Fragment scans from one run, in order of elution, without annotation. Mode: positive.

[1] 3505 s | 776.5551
| m/z (Th) | intensity |
| ---: | ---: |
| 184.0480 | 11 |
| 185.0209 | 3 |
| 385.3550 | 6 |
| 392.3790 | 16 |
| 414.3644 | 7 |
| 415.3537 | 6 |
| 634.6779 | 18 |
| 635.6881 | 7 |
| 652.6824 | 9 |
| 653.6889 | 3 |
| 731.7674 | 9 |
| 732.6643 | 100 |
| 733.6219 | 43 |
| 758.6576 | 3 |

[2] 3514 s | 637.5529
| m/z (Th) | intensity |
| ---: | ---: |
| 185.0942 | 3 |
| 201.2123 | 2 |
| 227.2119 | 2 |
| 289.3011 | 3 |
| 305.3492 | 7 |
| 307.3003 | 100 |
| 311.3334 | 8 |
| 525.2670 | 5 |
| 563.6424 | 3 |
| 581.3223 | 68 |
| 582.3563 | 7 |
| 618.6854 | 3 |
| 619.6497 | 34 |
| 620.5801 | 4 |

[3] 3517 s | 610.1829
| m/z (Th) | intensity |
| ---: | ---: |
| 147.0656 | 5 |
| 149.0448 | 14 |
| 221.0842 | 31 |
| 239.0949 | 9 |
| 266.9988 | 12 |
| 281.0511 | 20 |
| 285.0096 | 20 |
| 299.0616 | 12 |
| 326.9655 | 3 |
| 344.9766 | 4 |
| 355.0698 | 100 |
| 400.9843 | 15 |
| 415.0367 | 10 |
| 418.9949 | 4 |

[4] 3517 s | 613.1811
| m/z (Th) | intensity |
| ---: | ---: |
| 149.0448 | 26 |
| 221.0844 | 38 |
| 222.0852 | 24 |
| 223.0808 | 22 |
| 282.0518 | 18 |
| 283.0483 | 19 |
| 285.0097 | 17 |
| 286.0096 | 16 |
| 287.0069 | 19 |
| 355.0700 | 45 |
| 356.0705 | 84 |
| 357.0675 | 100 |
| 358.0679 | 94 |
| 403.9827 | 19 |

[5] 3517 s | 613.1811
| m/z (Th) | intensity |
| ---: | ---: |
| 221.0836 | 4 |
| 222.1388 | 5 |
| 223.0530 | 3 |
| 281.0938 | 3 |
| 282.0341 | 4 |
| 283.0308 | 4 |
| 355.0934 | 43 |
| 356.0704 | 74 |
| 357.0767 | 95 |
| 358.0685 | 100 |
| 372.2200 | 5 |
| 374.1434 | 5 |
| 580.1400 | 14 |
| 596.1218 | 7 |

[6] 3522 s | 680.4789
| m/z (Th) | intensity |
| ---: | ---: |
| 185.1386 | 5 |
| 227.2330 | 3 |
| 342.3480 | 4 |
| 478.5417 | 7 |
| 483.1479 | 3 |
| 508.6082 | 6 |
| 539.7135 | 3 |
| 606.1875 | 5 |
| 623.4719 | 3 |
| 624.4532 | 11 |
| 644.8663 | 4 |
| 661.5271 | 6 |
| 662.7894 | 56 |
| 663.6570 | 100 |

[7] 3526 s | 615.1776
| m/z (Th) | intensity |
| ---: | ---: |
| 222.0719 | 3 |
| 223.0380 | 4 |
| 283.0806 | 3 |
| 284.1143 | 5 |
| 355.0970 | 10 |
| 356.1480 | 24 |
| 357.0852 | 61 |
| 358.1014 | 100 |
| 359.0969 | 66 |
| 360.0934 | 54 |
| 374.0898 | 4 |
| 420.0810 | 3 |
| 582.1729 | 13 |
| 598.1669 | 11 |

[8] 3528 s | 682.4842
| m/z (Th) | intensity |
| ---: | ---: |
| 311.3439 | 13 |
| 437.2617 | 6 |
| 442.5306 | 4 |
| 482.8654 | 5 |
| 536.7249 | 19 |
| 537.6795 | 5 |
| 558.9366 | 5 |
| 568.4421 | 5 |
| 584.7403 | 6 |
| 629.7717 | 6 |
| 664.0306 | 4 |
| 665.3088 | 100 |
| 665.9574 | 5 |
| 673.7207 | 14 |

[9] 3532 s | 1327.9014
| m/z (Th) | intensity |
| ---: | ---: |
| 327.0823 | 7 |
| 439.3054 | 6 |
| 440.2556 | 7 |
| 495.3274 | 19 |
| 496.3694 | 28 |
| 497.3900 | 10 |
| 551.2678 | 16 |
| 552.3478 | 24 |
| 607.4949 | 30 |
| 608.4699 | 29 |
| 609.5117 | 16 |
| 663.4783 | 43 |
| 664.5092 | 100 |
| 665.6172 | 45 |

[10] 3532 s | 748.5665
| m/z (Th) | intensity |
| ---: | ---: |
| 183.9716 | 28 |
| 184.9979 | 6 |
| 185.9799 | 2 |
| 605.6223 | 10 |
| 606.6932 | 16 |
| 607.6143 | 100 |

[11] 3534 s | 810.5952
| m/z (Th) | intensity |
| ---: | ---: |
| 146.9818 | 100 |
| 184.0734 | 18 |
| 265.2529 | 2 |
| 467.2533 | 6 |
| 605.5507 | 56 |
| 627.5320 | 88 |
| 751.5245 | 29 |
| 810.6000 | 12 |

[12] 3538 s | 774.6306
| m/z (Th) | intensity |
| ---: | ---: |
| 184.0277 | 100 |
| 185.0131 | 18 |
| 186.0383 | 3 |
| 414.3265 | 2 |
| 633.6747 | 9 |
| 650.7147 | 2 |
| 731.6337 | 26 |

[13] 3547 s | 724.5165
| m/z (Th) | intensity |
| ---: | ---: |
| 183.9861 | 4 |
| 361.2721 | 30 |
| 364.2595 | 81 |
| 386.2286 | 6 |
| 577.6534 | 4 |
| 583.6578 | 8 |
| 599.5794 | 12 |
| 600.6191 | 30 |
| 601.6725 | 3 |
| 665.4739 | 3 |
| 667.5255 | 4 |
| 681.4974 | 100 |
| 706.6636 | 16 |
| 707.5234 | 3 |

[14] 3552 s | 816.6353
| m/z (Th) | intensity |
| ---: | ---: |
| 183.9595 | 100 |
| 184.9877 | 26 |
| 185.9673 | 9 |
| 385.3077 | 4 |
| 432.3589 | 15 |
| 506.3257 | 3 |
| 631.6459 | 22 |
| 757.5464 | 36 |
| 773.6356 | 3 |
| 798.5728 | 4 |
| 799.6503 | 2 |

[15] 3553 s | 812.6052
| m/z (Th) | intensity |
| ---: | ---: |
| 146.9818 | 94 |
| 147.9852 | 6 |
| 184.0733 | 53 |
| 207.9982 | 15 |
| 605.5507 | 12 |
| 606.5533 | 41 |
| 607.5573 | 14 |
| 627.5314 | 17 |
| 628.5349 | 100 |
| 629.5386 | 33 |
| 751.5218 | 5 |
| 752.5272 | 63 |
| 753.5315 | 24 |
| 812.6082 | 17 |

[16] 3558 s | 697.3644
| m/z (Th) | intensity |
| ---: | ---: |
| 209.2497 | 2 |
| 305.3245 | 18 |
| 323.3695 | 100 |
| 340.0722 | 26 |
| 678.1466 | 3 |
| 679.0830 | 5 |
| 680.3214 | 66 |

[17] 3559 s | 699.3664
| m/z (Th) | intensity |
| ---: | ---: |
| 153.1627 | 2 |
| 280.3368 | 13 |
| 294.3618 | 4 |
| 305.3652 | 17 |
| 323.3709 | 92 |
| 324.3824 | 43 |
| 325.3362 | 56 |
| 340.1137 | 24 |
| 341.1183 | 8 |
| 342.0479 | 22 |
| 600.5996 | 3 |
| 680.7158 | 8 |
| 681.5589 | 23 |
| 682.4490 | 100 |

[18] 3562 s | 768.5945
| m/z (Th) | intensity |
| ---: | ---: |
| 120.9660 | 10 |
| 146.9817 | 25 |
| 164.0082 | 28 |
| 184.0732 | 40 |
| 563.5394 | 37 |
| 585.5220 | 17 |
| 605.5502 | 23 |
| 627.5311 | 33 |
| 708.4996 | 3 |
| 709.5139 | 100 |
| 725.5080 | 12 |
| 768.5874 | 22 |

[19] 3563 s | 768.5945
| m/z (Th) | intensity |
| ---: | ---: |
| 184.0511 | 2 |
| 563.6187 | 2 |
| 585.6235 | 2 |
| 627.6285 | 16 |
| 708.8472 | 9 |
| 709.6061 | 100 |
| 725.5585 | 20 |

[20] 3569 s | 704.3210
| m/z (Th) | intensity |
| ---: | ---: |
| 104.1193 | 4 |
| 112.9992 | 3 |
| 157.1812 | 4 |
| 184.0734 | 25 |
| 277.9743 | 4 |
| 409.9208 | 4 |
| 494.2761 | 4 |
| 704.3234 | 100 |

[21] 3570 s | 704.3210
| m/z (Th) | intensity |
| ---: | ---: |
| 184.0949 | 55 |
| 341.4135 | 19 |
| 364.3813 | 100 |
| 365.3381 | 74 |
| 366.4231 | 48 |
| 390.3816 | 11 |
| 392.3662 | 7 |
| 563.7228 | 33 |
| 642.6572 | 7 |
| 643.7115 | 9 |
| 644.5995 | 9 |
| 685.5720 | 31 |
| 686.7111 | 49 |
| 687.7339 | 7 |

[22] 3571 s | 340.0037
| m/z (Th) | intensity |
| ---: | ---: |
| 97.1007 | 2 |
| 104.0164 | 2 |
| 105.0240 | 2 |
| 121.0191 | 2 |
| 121.1011 | 1 |
| 130.9915 | 25 |
| 135.1167 | 2 |
| 196.9832 | 7 |
| 216.9901 | 2 |
| 218.9852 | 5 |
| 230.0210 | 2 |
| 263.0118 | 2 |
| 276.0428 | 33 |
| 340.0049 | 100 |

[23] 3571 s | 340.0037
| m/z (Th) | intensity |
| ---: | ---: |
| 121.0452 | 17 |
| 123.1595 | 23 |
| 135.0907 | 36 |
| 153.1402 | 23 |
| 216.2545 | 16 |
| 219.0136 | 25 |
| 248.2491 | 17 |
| 263.0822 | 22 |
| 265.2937 | 39 |
| 276.0520 | 100 |
| 304.3375 | 29 |
| 321.3452 | 20 |
| 322.3035 | 63 |
| 323.2314 | 21 |

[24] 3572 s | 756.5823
| m/z (Th) | intensity |
| ---: | ---: |
| 146.9818 | 15 |
| 184.0732 | 20 |
| 295.3186 | 4 |
| 363.2896 | 54 |
| 364.2925 | 100 |
| 365.2955 | 61 |
| 391.3208 | 7 |
| 392.3231 | 16 |
| 393.2963 | 17 |
| 394.2987 | 8 |
| 551.5452 | 9 |
| 573.4677 | 4 |
| 697.5161 | 30 |
| 756.5922 | 8 |

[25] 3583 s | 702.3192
| m/z (Th) | intensity |
| ---: | ---: |
| 266.3007 | 2 |
| 339.3174 | 27 |
| 364.2906 | 100 |
| 390.3795 | 2 |
| 392.3177 | 4 |
| 683.8286 | 2 |
| 684.6976 | 17 |

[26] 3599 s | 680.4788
| m/z (Th) | intensity |
| ---: | ---: |
| 311.3162 | 15 |
| 567.6566 | 8 |
| 583.5255 | 9 |
| 608.2546 | 8 |
| 617.7202 | 8 |
| 619.6800 | 9 |
| 620.5450 | 8 |
| 622.6545 | 17 |
| 623.6268 | 17 |
| 624.4872 | 32 |
| 644.9284 | 8 |
| 661.7861 | 9 |
| 662.6575 | 100 |
| 663.6303 | 44 |

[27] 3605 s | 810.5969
| m/z (Th) | intensity |
| ---: | ---: |
| 95.0853 | 2 |
| 146.9818 | 100 |
| 184.0734 | 29 |
| 265.2526 | 3 |
| 467.2536 | 6 |
| 469.2693 | 2 |
| 605.5505 | 55 |
| 627.5317 | 78 |
| 751.5234 | 21 |
| 810.6075 | 5 |

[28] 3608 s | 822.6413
| m/z (Th) | intensity |
| ---: | ---: |
| 184.0021 | 80 |
| 518.4595 | 2 |
| 639.6210 | 4 |
| 681.6223 | 100 |
| 724.6050 | 3 |
| 762.6936 | 6 |
| 763.6656 | 40 |
| 804.7774 | 2 |

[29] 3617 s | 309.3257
| m/z (Th) | intensity |
| ---: | ---: |
| 110.9293 | 8 |
| 123.0998 | 13 |
| 159.1958 | 12 |
| 173.0879 | 9 |
| 175.1286 | 19 |
| 205.2501 | 8 |
| 245.1779 | 8 |
| 249.2272 | 9 |
| 267.2431 | 12 |
| 268.1791 | 11 |
| 273.2959 | 11 |
| 274.2584 | 16 |
| 291.2096 | 100 |
| 292.1847 | 8 |

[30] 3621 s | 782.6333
| m/z (Th) | intensity |
| ---: | ---: |
| 264.2873 | 5 |
| 389.4154 | 7 |
| 390.4279 | 12 |
| 391.4520 | 7 |
| 392.3975 | 21 |
| 393.3715 | 27 |
| 394.3661 | 12 |
| 590.7283 | 6 |
| 602.7025 | 100 |
| 604.7336 | 11 |
| 620.6871 | 41 |
| 641.7145 | 4 |
| 723.5757 | 19 |
| 764.7198 | 7 |

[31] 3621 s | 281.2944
| m/z (Th) | intensity |
| ---: | ---: |
| 123.0925 | 7 |
| 149.1576 | 9 |
| 151.1307 | 4 |
| 167.1468 | 7 |
| 177.0842 | 6 |
| 189.1730 | 4 |
| 212.1886 | 5 |
| 221.2437 | 4 |
| 245.1663 | 8 |
| 246.2354 | 14 |
| 247.2853 | 69 |
| 263.1999 | 16 |
| 264.2426 | 37 |
| 265.2809 | 100 |

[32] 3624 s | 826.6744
| m/z (Th) | intensity |
| ---: | ---: |
| 120.9661 | 12 |
| 164.0081 | 10 |
| 167.9795 | 7 |
| 184.0733 | 100 |
| 185.0769 | 10 |
| 186.0776 | 4 |
| 222.0143 | 15 |
| 335.3315 | 4 |
| 487.2218 | 6 |
| 605.5533 | 5 |
| 627.5287 | 4 |
| 643.5840 | 6 |
| 685.5525 | 18 |
| 783.5258 | 17 |

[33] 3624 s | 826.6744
| m/z (Th) | intensity |
| ---: | ---: |
| 184.0497 | 13 |
| 222.0183 | 6 |
| 505.4461 | 4 |
| 627.6121 | 70 |
| 641.7114 | 6 |
| 685.6936 | 23 |
| 703.7131 | 10 |
| 725.6104 | 12 |
| 766.6399 | 7 |
| 767.6896 | 51 |
| 768.7937 | 5 |
| 783.5672 | 100 |
| 808.8260 | 15 |
| 826.6812 | 90 |

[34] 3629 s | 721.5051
| m/z (Th) | intensity |
| ---: | ---: |
| 183.9904 | 100 |
| 185.0148 | 20 |
| 186.0525 | 4 |
| 359.2401 | 4 |
| 364.4461 | 8 |
| 483.4471 | 4 |
| 537.5157 | 4 |
| 581.7419 | 4 |
| 599.6849 | 3 |
| 623.6928 | 4 |
| 679.7336 | 4 |
| 703.6870 | 9 |
| 704.6332 | 20 |
| 705.6061 | 14 |

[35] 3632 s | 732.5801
| m/z (Th) | intensity |
| ---: | ---: |
| 95.0852 | 5 |
| 184.0733 | 61 |
| 294.3149 | 6 |
| 295.3182 | 6 |
| 339.2892 | 60 |
| 340.2926 | 100 |
| 341.2953 | 56 |
| 365.2645 | 5 |
| 367.3208 | 21 |
| 368.3239 | 39 |
| 369.3268 | 28 |
| 392.2921 | 9 |
| 393.2959 | 16 |
| 394.2982 | 9 |

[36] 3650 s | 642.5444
| m/z (Th) | intensity |
| ---: | ---: |
| 240.2104 | 12 |
| 253.2602 | 7 |
| 385.3427 | 47 |
| 415.3126 | 8 |
| 429.4119 | 11 |
| 544.5641 | 12 |
| 582.5013 | 9 |
| 584.6010 | 9 |
| 586.4947 | 9 |
| 596.6372 | 8 |
| 597.6871 | 11 |
| 607.5257 | 12 |
| 624.6589 | 100 |
| 625.6150 | 67 |

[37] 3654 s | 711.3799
| m/z (Th) | intensity |
| ---: | ---: |
| 319.3218 | 20 |
| 337.3239 | 100 |
| 339.9950 | 27 |
| 441.3221 | 8 |
| 442.3506 | 11 |
| 564.6717 | 6 |
| 586.5425 | 4 |
| 590.0072 | 4 |
| 590.6541 | 24 |
| 591.6993 | 13 |
| 612.7234 | 25 |
| 613.6460 | 11 |
| 692.8798 | 7 |
| 694.2192 | 55 |

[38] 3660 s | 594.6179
| m/z (Th) | intensity |
| ---: | ---: |
| 281.2924 | 17 |
| 282.2972 | 21 |
| 283.2917 | 7 |
| 296.3542 | 10 |
| 300.3115 | 11 |
| 310.3313 | 10 |
| 337.4079 | 10 |
| 338.3809 | 25 |
| 366.4479 | 7 |
| 576.6773 | 100 |
| 577.6663 | 39 |

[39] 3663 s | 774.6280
| m/z (Th) | intensity |
| ---: | ---: |
| 124.9997 | 3 |
| 184.0732 | 100 |
| 185.0768 | 13 |
| 186.0775 | 4 |

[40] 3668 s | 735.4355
| m/z (Th) | intensity |
| ---: | ---: |
| 183.9835 | 14 |
| 307.2697 | 2 |
| 322.0005 | 25 |
| 361.3605 | 30 |
| 379.3902 | 100 |
| 589.5601 | 11 |
| 592.6589 | 2 |
| 593.6385 | 10 |
| 594.6600 | 5 |
| 611.5854 | 17 |
| 615.7161 | 3 |
| 637.6442 | 4 |
| 716.8976 | 4 |
| 718.3363 | 34 |

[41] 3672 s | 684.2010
| m/z (Th) | intensity |
| ---: | ---: |
| 149.0448 | 25 |
| 207.0323 | 10 |
| 221.0844 | 44 |
| 225.0429 | 23 |
| 239.0950 | 12 |
| 266.9989 | 10 |
| 281.0511 | 18 |
| 285.0096 | 17 |
| 299.0617 | 11 |
| 341.0176 | 100 |
| 355.0700 | 63 |
| 359.0284 | 64 |
| 400.9845 | 15 |
| 429.0883 | 37 |

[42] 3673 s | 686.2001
| m/z (Th) | intensity |
| ---: | ---: |
| 149.0447 | 48 |
| 221.0842 | 66 |
| 225.0430 | 35 |
| 341.0174 | 94 |
| 342.0179 | 51 |
| 343.0153 | 100 |
| 355.0699 | 59 |
| 356.0703 | 35 |
| 357.0674 | 59 |
| 359.0283 | 63 |
| 360.0289 | 36 |
| 361.0256 | 69 |
| 429.0882 | 23 |
| 431.0869 | 47 |

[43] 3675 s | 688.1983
| m/z (Th) | intensity |
| ---: | ---: |
| 149.0449 | 38 |
| 221.0843 | 39 |
| 223.0806 | 36 |
| 341.0175 | 29 |
| 342.0185 | 32 |
| 343.0152 | 100 |
| 344.0154 | 38 |
| 345.0132 | 38 |
| 357.0671 | 56 |
| 358.0679 | 27 |
| 359.0598 | 28 |
| 361.0258 | 64 |
| 363.0234 | 29 |
| 431.0869 | 27 |

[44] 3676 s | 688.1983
| m/z (Th) | intensity |
| ---: | ---: |
| 341.0527 | 9 |
| 342.0571 | 7 |
| 342.9995 | 20 |
| 345.0135 | 7 |
| 355.1003 | 6 |
| 356.0553 | 6 |
| 357.0529 | 23 |
| 358.0525 | 11 |
| 359.1434 | 13 |
| 429.0651 | 14 |
| 430.1091 | 27 |
| 431.0841 | 100 |
| 432.0831 | 61 |
| 433.1073 | 93 |

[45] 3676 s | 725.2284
| m/z (Th) | intensity |
| ---: | ---: |
| 361.3331 | 34 |
| 364.3503 | 100 |
| 365.3297 | 36 |
| 452.4611 | 17 |
| 600.7169 | 19 |
| 601.6754 | 17 |
| 627.7196 | 36 |
| 666.6646 | 38 |
| 668.4830 | 13 |
| 669.7265 | 16 |
| 681.7061 | 46 |
| 682.6459 | 32 |
| 706.7283 | 31 |
| 707.7587 | 58 |

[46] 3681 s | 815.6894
| m/z (Th) | intensity |
| ---: | ---: |
| 183.9505 | 100 |
| 184.9469 | 24 |
| 185.9977 | 8 |
| 796.9797 | 3 |
| 797.7183 | 23 |

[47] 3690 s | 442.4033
| m/z (Th) | intensity |
| ---: | ---: |
| 283.3365 | 64 |
| 424.4683 | 100 |
| 425.4007 | 91 |

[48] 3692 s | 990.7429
| m/z (Th) | intensity |
| ---: | ---: |
| 381.2745 | 14 |
| 547.6385 | 19 |
| 592.4261 | 16 |
| 617.6169 | 15 |
| 629.7892 | 21 |
| 648.7296 | 54 |
| 750.5667 | 22 |
| 796.6934 | 26 |
| 810.6824 | 57 |
| 892.8481 | 19 |
| 930.9985 | 19 |
| 932.9448 | 32 |
| 934.8531 | 14 |
| 972.8641 | 100 |

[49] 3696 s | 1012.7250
| m/z (Th) | intensity |
| ---: | ---: |
| 850.7971 | 100 |
| 851.7850 | 18 |

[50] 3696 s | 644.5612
| m/z (Th) | intensity |
| ---: | ---: |
| 305.2438 | 13 |
| 306.2483 | 5 |
| 339.2891 | 100 |
| 340.2924 | 42 |
| 361.2710 | 42 |
| 362.2740 | 21 |

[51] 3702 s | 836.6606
| m/z (Th) | intensity |
| ---: | ---: |
| 146.9816 | 5 |
| 184.0732 | 3 |
| 484.3238 | 2 |
| 613.6102 | 1 |
| 652.5991 | 3 |
| 653.6029 | 13 |
| 656.5923 | 1 |
| 674.6043 | 1 |
| 777.5953 | 1 |
| 818.6451 | 1 |
| 836.6572 | 100 |

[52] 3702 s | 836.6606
| m/z (Th) | intensity |
| ---: | ---: |
| 651.6523 | 4 |
| 652.7252 | 2 |
| 653.7158 | 8 |
| 776.7229 | 42 |
| 777.6973 | 100 |

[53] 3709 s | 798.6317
| m/z (Th) | intensity |
| ---: | ---: |
| 183.9730 | 13 |
| 617.6783 | 8 |
| 618.6904 | 3 |
| 635.7087 | 3 |
| 737.7001 | 9 |
| 738.6229 | 100 |
| 739.5627 | 34 |
| 754.6046 | 3 |

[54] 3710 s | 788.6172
| m/z (Th) | intensity |
| ---: | ---: |
| 183.9779 | 100 |
| 184.9683 | 10 |
| 604.5764 | 2 |
| 729.6681 | 3 |
| 771.8688 | 4 |

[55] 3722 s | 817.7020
| m/z (Th) | intensity |
| ---: | ---: |
| 184.0221 | 100 |
| 185.0130 | 25 |
| 186.0195 | 8 |
| 632.7016 | 3 |
| 758.6380 | 2 |
| 799.8564 | 11 |

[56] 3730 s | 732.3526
| m/z (Th) | intensity |
| ---: | ---: |
| 184.0033 | 100 |
| 339.3911 | 5 |
| 365.4197 | 7 |
| 392.3793 | 12 |
| 393.3998 | 47 |
| 394.3773 | 18 |
| 516.5754 | 3 |
| 591.7352 | 56 |
| 602.7713 | 3 |
| 671.7829 | 8 |
| 676.2798 | 15 |
| 713.8228 | 9 |
| 714.8347 | 27 |
| 715.6748 | 5 |

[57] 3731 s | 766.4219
| m/z (Th) | intensity |
| ---: | ---: |
| 95.0855 | 5 |
| 120.9659 | 16 |
| 146.9818 | 23 |
| 164.0082 | 22 |
| 184.0733 | 100 |
| 279.2677 | 6 |
| 294.3149 | 4 |
| 323.3479 | 4 |
| 561.5222 | 5 |
| 603.5746 | 6 |
| 625.5576 | 7 |
| 668.4737 | 9 |
| 707.4985 | 19 |
| 723.5289 | 23 |

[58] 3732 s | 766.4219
| m/z (Th) | intensity |
| ---: | ---: |
| 184.0421 | 16 |
| 406.4295 | 3 |
| 583.5585 | 3 |
| 603.6354 | 4 |
| 625.5826 | 11 |
| 641.6786 | 6 |
| 643.6459 | 3 |
| 667.6451 | 4 |
| 668.5847 | 6 |
| 707.5620 | 100 |
| 708.6796 | 3 |
| 723.5725 | 85 |
| 748.8002 | 7 |
| 749.6490 | 6 |

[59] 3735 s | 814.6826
| m/z (Th) | intensity |
| ---: | ---: |
| 183.9640 | 100 |
| 184.9617 | 9 |
| 629.5961 | 5 |
| 689.6875 | 3 |
| 690.7717 | 2 |
| 754.5155 | 32 |
| 755.6050 | 12 |
| 795.7902 | 8 |
| 796.7736 | 15 |

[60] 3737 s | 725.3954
| m/z (Th) | intensity |
| ---: | ---: |
| 333.3566 | 24 |
| 340.0170 | 20 |
| 351.3680 | 100 |
| 707.0392 | 6 |
| 708.3409 | 42 |

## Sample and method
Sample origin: Homo sapiens
Acquired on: LTQ Orbitrap Velos
Study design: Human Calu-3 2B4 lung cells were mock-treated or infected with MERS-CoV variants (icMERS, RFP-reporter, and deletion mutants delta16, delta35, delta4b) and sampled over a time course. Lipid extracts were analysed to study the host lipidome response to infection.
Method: lipidomics, positive mode
Time: 18 hours
Treatment: MERS-CoV delta4b mutant infection
Material: Calu-3 2B4 cells
Data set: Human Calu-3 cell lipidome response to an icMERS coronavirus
